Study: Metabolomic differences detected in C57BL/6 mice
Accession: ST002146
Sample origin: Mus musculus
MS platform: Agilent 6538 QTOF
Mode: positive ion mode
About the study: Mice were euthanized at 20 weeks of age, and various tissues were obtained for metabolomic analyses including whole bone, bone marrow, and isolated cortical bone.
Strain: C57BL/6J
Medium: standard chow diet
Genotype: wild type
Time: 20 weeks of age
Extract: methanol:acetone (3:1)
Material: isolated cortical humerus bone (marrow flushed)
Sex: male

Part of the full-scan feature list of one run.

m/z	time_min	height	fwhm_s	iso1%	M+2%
821.539	6.13	2.1e3	8	-	-
138.969	6.13	1.5e3	16	-	-
347.929	6.13	1.4e3	25	-	-
574.307	6.13	1.4e3	27	-	-
797.534	6.13	1.3e3	11	-	-
864.557	6.13	1.3e3	11	-	-
746.596	6.15	9.7e3	8	45	-
730.529	6.15	5.3e3	8	53	-
766.560	6.15	2.4e3	10	41	-
816.563	6.15	2.0e3	15	-	-
798.556	6.15	2.0e3	12	53	-
185.095	6.15	1.4e3	8	-	-
126.965	6.18	8.3e3	7	-	-
838.542	6.18	4.7e3	15	48	-
572.283	6.18	2.4e3	26	56	-
814.546	6.18	2.2e3	14	48	-
718.565	6.18	2.1e3	8	-	-
282.160	6.18	2.1e3	14	-	-
852.525	6.18	1.8e3	20	-	-
728.509	6.18	1.7e3	5	-	-
256.261	6.18	1.5e3	20	-	-
158.092	6.18	1.5e3	12	-	-
341.299	6.18	1.4e3	38	-	-
524.289	6.20	3.7e3	22	47	-
742.562	6.20	2.5e3	7	-	-
789.540	6.20	1.3e3	10	-	-
706.534	6.22	5.4e3	10	43	-
326.147	6.22	2.2e3	12	-	-
255.088	6.22	2.2e3	10	-	-
774.553	6.22	1.8e3	10	-	-
256.818	6.22	1.4e3	44	-	-
174.143	6.25	8.5e3	26	-	-
256.127	6.25	2.6e3	10	-	-
213.144	6.25	1.2e3	12	-	-
571.277	6.27	4.3e3	23	-	-
592.256	6.27	3.8e3	26	-	-
138.961	6.27	1.8e3	20	-	-
282.271	6.27	1.3e3	15	-	-
818.581	6.27	1.2e3	5	-	-
535.811	6.29	5.3e3	7	24	-
126.089	6.29	4.2e3	37	-	-
548.288	6.29	4.0e3	30	-	-
522.276	6.29	2.6e3	20	-	-
187.140	6.29	2.4e3	12	-	-
549.828	6.29	2.4e3	7	-	-
242.039	6.29	2.3e3	18	-	-
1053.587	6.29	2.0e3	7	63	-
112.046	6.29	1.8e3	40	-	-
240.241	6.29	1.8e3	22	-	-
854.542	6.29	1.7e3	16	-	-
325.990	6.29	1.2e3	11	-	-
254.144	6.31	3.0e3	22	-	-
245.182	6.31	2.9e3	19	-	-
107.965	6.31	2.6e3	22	-	-
498.278	6.31	2.4e3	30	-	-
103.131	6.31	2.1e3	12	-	-
853.563	6.34	1.7e3	10	-	-
246.179	6.34	1.3e3	29	-	-
133.076	6.34	1.2e3	12	-	-
192.155	6.38	7.6e3	63	17	-
101.962	6.38	5.9e3	26	-	-
141.134	6.38	2.5e3	35	-	-
151.117	6.38	1.9e3	7	-	-
134.928	6.38	1.8e3	49	-	-
213.139	6.38	1.5e3	27	-	-
217.103	6.40	4.6e3	52	-	-
240.127	6.40	4.3e3	34	-	-
305.154	6.40	2.6e3	50	-	-
256.255	6.40	1.4e3	7	-	-
678.457	6.40	1.3e3	8	-	-
141.933	6.43	3.6e3	38	-	-
498.270	6.43	2.2e3	16	-	-
274.052	6.45	3.1e3	8	-	-
643.279	6.45	2.4e3	22	41	-
603.292	6.45	2.0e3	5	-	-
666.426	6.45	2.0e3	7	-	-
185.091	6.45	1.4e3	12	-	-
343.964	6.45	1.4e3	8	-	-
300.133	6.45	1.3e3	7	-	-
252.075	6.47	6.8e3	10	-	-
284.009	6.47	3.9e3	7	-	-
286.011	6.47	3.8e3	7	-	-
173.126	6.47	2.5e3	20	-	-
349.176	6.47	1.5e3	41	-	-
545.279	6.47	1.3e3	12	-	-
341.967	6.50	1.5e3	8	-	-
638.393	6.50	1.4e3	10	-	-
604.292	6.50	1.3e3	20	-	-
255.944	6.50	1.3e3	18	-	-
568.289	6.52	7.6e3	7	72	-
147.087	6.52	6.9e3	63	-	-
557.825	6.52	6.8e3	8	40	-
188.031	6.52	2.8e3	14	-	-
1097.614	6.52	1.5e3	7	-	-
135.102	6.52	1.5e3	30	-	-
201.118	6.52	1.2e3	12	-	-
217.097	6.54	4.4e3	15	-	-
225.985	6.54	2.6e3	18	-	-
279.927	6.54	2.5e3	18	-	-
277.923	6.54	2.0e3	22	-	-
281.921	6.54	1.8e3	16	-	-
337.883	6.54	1.6e3	18	-	-
328.167	6.54	1.3e3	10	-	-
123.962	6.56	3.7e3	33	-	-
146.014	6.56	2.8e3	23	-	-
103.053	6.56	2.3e3	15	-	-
623.308	6.56	2.1e3	26	-	-
434.301	6.56	2.1e3	5	-	-
325.181	6.56	1.4e3	65	-	-
153.116	6.56	1.4e3	16	-	-
584.327	6.56	1.2e3	16	-	-
813.673	6.59	7.7e3	8	59	-
811.661	6.59	6.5e3	7	44	-
298.118	6.59	4.9e3	8	-	-
195.053	6.59	3.5e3	14	-	-
787.655	6.59	2.6e3	8	-	-
151.126	6.59	2.1e3	30	-	-
835.658	6.59	1.9e3	8	-	-
161.101	6.59	1.8e3	46	-	-
312.132	6.61	7.8e3	10	22	-
268.143	6.61	7.2e3	10	-	-
137.962	6.61	7.1e3	212	-	-
596.351	6.61	5.4e3	7	-	-
254.128	6.61	5.1e3	10	-	-
209.072	6.61	4.8e3	8	-	-
247.048	6.61	2.9e3	11	-	-
590.277	6.61	1.2e3	8	-	-
334.115	6.63	9.8e3	10	-	-
111.943	6.63	7.3e3	14	-	-
241.147	6.63	4.2e3	12	-	-
300.169	6.63	3.6e3	11	-	-
676.411	6.63	2.9e3	11	-	-
359.144	6.63	2.5e3	10	-	-
331.996	6.63	2.3e3	18	-	-
350.086	6.63	2.3e3	8	-	-
260.078	6.63	2.0e3	10	-	-
171.018	6.63	1.6e3	27	-	-
326.147	6.63	1.2e3	16	-	-
126.023	6.65	4.7e3	18	-	-
731.591	6.65	3.4e3	10	66	-
293.053	6.65	2.6e3	11	-	-
396.093	6.65	1.8e3	11	-	-
130.930	6.65	1.5e3	12	-	-
314.150	6.68	4.7e3	11	-	-
381.121	6.68	2.8e3	11	-	-
185.095	6.68	2.7e3	16	-	-
213.861	6.68	1.3e3	23	-	-
311.174	6.68	1.3e3	15	-	-
101.962	6.70	6.7e3	14	-	-
725.546	6.70	5.4e3	7	52	-
309.104	6.70	4.9e3	14	-	-
324.072	6.70	4.6e3	11	22	-
149.021	6.70	3.8e3	12	-	-
343.281	6.70	3.7e3	5	-	-
370.241	6.70	2.3e3	7	41	-
620.385	6.70	2.0e3	7	-	-
340.034	6.70	1.9e3	8	-	-
579.838	6.72	6.3e3	7	-	-
608.386	6.72	4.4e3	8	38	-
264.109	6.72	3.2e3	10	-	-
606.372	6.72	3.0e3	5	-	-
141.043	6.72	2.4e3	14	-	-
205.038	6.72	2.1e3	16	-	-
380.246	6.72	1.7e3	14	-	-
395.872	6.72	1.7e3	7	-	-
257.119	6.72	1.6e3	29	-	-
237.006	6.72	1.4e3	5	-	-
153.008	6.72	1.3e3	10	-	-
311.168	6.72	1.3e3	12	-	-
120.078	6.74	8.5e3	133	-	-
590.801	6.74	3.1e3	8	-	-
246.087	6.74	1.9e3	20	-	-
103.127	6.74	1.9e3	11	-	-
593.848	6.74	1.9e3	8	-	-
158.122	6.74	1.7e3	18	-	-
611.297	6.74	1.3e3	7	-	-
298.076	6.77	9.1e3	10	-	-
102.951	6.77	7.2e3	110	-	-
594.365	6.77	4.8e3	8	-	-
232.106	6.77	4.7e3	12	25	-
244.072	6.77	4.2e3	14	-	-
211.012	6.77	3.8e3	10	-	-
104.951	6.77	2.5e3	44	-	-
108.910	6.77	2.1e3	26	-	-
339.195	6.77	2.1e3	40	-	-
225.128	6.77	1.9e3	19	-	-
141.134	6.77	1.9e3	12	-	-
852.436	6.77	1.4e3	14	-	-
664.408	6.77	1.2e3	11	-	-
111.940	6.79	9.2e3	108	-	-
207.040	6.79	2.8e3	11	-	-
318.108	6.79	2.7e3	10	-	-
160.947	6.79	1.8e3	38	-	-
580.348	6.81	9.5e3	11	-	-
112.954	6.81	3.6e3	20	-	-
202.096	6.81	2.7e3	18	-	-
143.024	6.81	2.7e3	18	-	-
139.984	6.81	1.8e3	34	-	-
286.994	6.81	1.5e3	12	-	-
159.965	6.81	1.5e3	19	-	-
189.134	6.81	1.2e3	40	-	-
636.382	6.84	3.1e3	12	39	-
172.952	6.84	1.6e3	75	-	-
265.008	6.84	1.3e3	10	-	-
219.080	6.86	2.3e3	25	-	-
197.099	6.86	2.1e3	22	-	-
107.070	6.86	1.7e3	14	-	-
502.323	6.88	3.6e3	10	-	-
318.114	6.88	2.5e3	14	-	-
133.076	6.88	1.8e3	12	-	-
434.127	6.88	1.3e3	7	-	-
658.228	6.90	8.0e3	7	44	61
295.655	6.90	4.0e3	8	-	-
531.240	6.90	3.8e3	10	-	-
288.074	6.90	2.8e3	10	-	-
663.252	6.90	2.8e3	10	-	-
410.128	6.90	1.5e3	16	-	-
365.120	6.90	1.2e3	11	-	-
622.249	6.93	9.0e3	8	52	-
1157.638	6.93	8.2e3	5	81	-
587.306	6.93	7.3e3	7	-	-
312.630	6.93	6.7e3	7	-	-
1135.660	6.93	5.9e3	5	-	-
648.273	6.93	5.5e3	8	32	-
275.043	6.93	5.4e3	11	-	-
383.161	6.93	5.3e3	8	-	-
652.281	6.93	5.0e3	10	-	-
338.107	6.93	5.0e3	10	-	-
675.290	6.93	4.2e3	5	36	-
367.190	6.93	3.5e3	10	-	-
237.065	6.93	3.4e3	8	-	-
596.792	6.93	3.3e3	5	-	-
280.073	6.93	3.2e3	5	-	-
357.241	6.93	2.9e3	72	-	-
626.272	6.93	2.8e3	8	-	-
384.162	6.93	2.5e3	8	-	-
259.047	6.93	2.4e3	8	-	-
340.605	6.93	1.8e3	5	-	-
194.001	6.93	1.4e3	14	-	-
215.134	6.93	1.4e3	23	-	-
612.312	6.95	5.3e3	7	39	-
601.850	6.95	3.9e3	8	-	-
575.307	6.95	3.6e3	5	-	-
1111.655	6.95	3.4e3	5	56	-
305.154	6.95	3.3e3	23	-	-
614.259	6.95	3.1e3	8	-	-
628.284	6.95	2.3e3	7	-	-
1091.689	6.95	2.2e3	5	-	-
616.251	6.95	2.1e3	10	-	-
129.929	6.95	2.0e3	11	-	-
258.107	6.95	1.9e3	14	-	-
353.603	6.95	1.5e3	5	-	-
161.106	6.95	1.4e3	20	-	-
274.115	6.95	1.2e3	16	-	-
294.639	6.95	1.2e3	7	-	-
165.050	6.95	1.2e3	12	-	-
280.649	6.97	8.8e3	8	39	-
291.644	6.97	8.0e3	8	37	-
562.318	6.97	5.5e3	5	-	-
560.300	6.97	5.2e3	8	48	-
564.308	6.97	3.9e3	7	-	-
1085.640	6.97	2.8e3	8	64	-
288.635	6.97	2.2e3	10	-	-
178.916	6.97	1.9e3	14	-	-
106.062	6.97	1.7e3	60	-	-
559.296	6.99	4.2e3	14	-	-
128.960	6.99	4.0e3	153	-	-
139.117	6.99	3.8e3	8	-	-
140.540	6.99	3.7e3	12	-	-
532.331	6.99	3.4e3	7	-	-
149.030	6.99	3.4e3	5	-	-
162.943	6.99	3.2e3	15	-	-
1063.657	6.99	2.6e3	8	55	-
1041.670	6.99	2.4e3	5	-	-
319.188	6.99	2.2e3	11	-	-
1013.642	7.02	9.0e3	7	-	-
596.257	7.02	8.2e3	7	-	-
239.234	7.02	7.4e3	8	29	-
586.228	7.02	7.3e3	7	-	-
527.304	7.02	6.5e3	5	32	-
558.285	7.02	6.1e3	7	-	-
237.987	7.02	5.9e3	15	-	-
478.320	7.02	5.4e3	8	34	-
576.275	7.02	5.3e3	11	-	-
316.021	7.02	5.1e3	10	-	-
991.660	7.02	5.0e3	5	-	-
459.241	7.02	3.7e3	8	-	-
603.292	7.02	3.7e3	11	-	-
1039.660	7.02	3.6e3	7	-	-
1015.656	7.02	3.5e3	5	-	-
523.796	7.02	3.3e3	8	-	-
282.014	7.02	2.9e3	14	-	-
276.626	7.02	2.3e3	7	-	-
310.028	7.02	2.1e3	12	-	-
156.513	7.02	2.1e3	14	-	-
335.159	7.02	2.1e3	7	-	-
551.804	7.02	1.7e3	5	-	-
245.013	7.02	1.7e3	19	-	-
315.026	7.02	1.5e3	12	-	-
515.306	7.04	9.3e3	7	60	-
597.268	7.04	4.9e3	7	-	-
275.626	7.04	4.2e3	8	-	-
588.225	7.04	3.8e3	7	-	-
296.050	7.04	3.6e3	11	-	-
295.188	7.04	3.3e3	11	-	-
715.427	7.04	3.3e3	7	-	-
317.606	7.04	3.2e3	14	-	-
255.999	7.04	3.0e3	10	-	-
258.638	7.04	2.8e3	8	-	-
252.954	7.04	2.6e3	14	-	-
222.014	7.04	2.4e3	11	-	-
267.136	7.04	2.3e3	11	-	-
132.928	7.06	2.2e3	48	-	-
141.134	7.06	1.5e3	42	-	-
510.383	7.09	8.7e3	7	24	-
492.302	7.09	4.0e3	5	-	-
392.117	7.09	2.5e3	15	-	-
226.158	7.09	2.4e3	12	-	-
158.088	7.09	2.1e3	22	-	-
129.933	7.09	2.0e3	27	-	-
547.938	7.09	2.0e3	15	-	-
139.984	7.09	1.7e3	31	-	-
265.008	7.09	1.5e3	29	-	-
428.169	7.09	1.4e3	14	-	-
530.351	7.11	7.1e3	7	31	-
490.283	7.11	7.0e3	8	-	-
273.661	7.11	5.2e3	7	30	-
584.327	7.11	2.8e3	11	46	-
290.013	7.11	2.3e3	14	-	-
103.053	7.11	2.1e3	26	-	-
161.101	7.11	2.0e3	8	-	-
485.129	7.11	1.5e3	7	-	-
623.864	7.13	4.0e3	7	-	-
425.224	7.13	3.3e3	8	-	-
272.655	7.13	2.0e3	5	-	-
112.083	7.13	1.7e3	12	-	-
164.139	7.13	1.6e3	25	-	-
795.875	7.13	1.5e3	12	89	-
133.036	7.15	8.7e3	29	-	-
176.113	7.15	6.2e3	29	-	-
528.334	7.15	2.4e3	5	-	-
634.830	7.15	2.1e3	8	91	-
305.148	7.15	2.1e3	16	-	-
197.094	7.15	1.6e3	8	-	-
269.637	7.15	1.5e3	14	-	-
288.014	7.18	4.6e3	16	-	-
153.064	7.18	4.0e3	8	-	-
566.309	7.18	3.0e3	10	-	-
299.061	7.18	1.8e3	22	-	-
138.965	7.18	1.6e3	19	-	-
633.333	7.18	1.3e3	14	-	-
186.100	7.20	3.9e3	27	-	-
104.954	7.20	2.7e3	35	-	-
117.957	7.20	2.2e3	97	-	-
213.063	7.20	2.2e3	8	-	-
600.323	7.20	1.4e3	12	-	-
262.129	7.20	1.3e3	10	-	-
126.961	7.22	8.9e3	22	-	-
244.023	7.22	1.6e3	10	-	-
151.935	7.22	1.6e3	12	-	-
312.132	7.22	1.2e3	11	-	-
384.114	7.24	6.4e3	12	32	-
161.088	7.24	2.5e3	19	-	-
163.966	7.24	2.4e3	53	-	-
258.985	7.24	1.2e3	11	-	-
140.066	7.24	1.2e3	8	-	-
550.253	7.27	4.5e3	16	51	-
200.039	7.27	2.5e3	10	-	-
1077.519	7.27	1.9e3	12	63	-
196.855	7.27	1.5e3	8	-	-
334.115	7.29	5.3e3	11	-	-
238.997	7.29	2.8e3	20	-	-
194.020	7.29	2.0e3	11	-	-
271.072	7.29	1.7e3	60	-	-
245.967	7.29	1.3e3	22	-	-
648.352	7.31	7.9e3	7	63	-
157.075	7.31	2.6e3	52	-	-
308.096	7.31	2.4e3	14	-	-
656.347	7.31	2.1e3	11	-	-
229.149	7.31	1.3e3	16	-	-
912.927	7.31	1.2e3	12	-	-
185.058	7.34	5.0e3	11	-	-
439.900	7.34	3.4e3	7	-	-
197.891	7.34	2.6e3	30	-	-
237.001	7.34	2.5e3	14	-	-
615.345	7.34	2.2e3	7	-	-
590.311	7.34	2.0e3	20	-	-
655.349	7.34	1.8e3	10	-	-
116.970	7.34	1.8e3	10	-	-
182.958	7.34	1.7e3	35	-	-
159.965	7.34	1.6e3	46	-	-
340.124	7.34	1.4e3	11	-	-
288.918	7.34	1.3e3	31	-	-
187.102	7.34	1.2e3	19	-	-
131.085	7.36	2.2e3	38	-	-
683.312	7.36	1.5e3	10	-	-
637.321	7.38	2.4e3	10	-	-
103.053	7.38	1.8e3	14	-	-
185.053	7.40	6.0e3	15	-	-
220.860	7.40	2.5e3	18	-	-
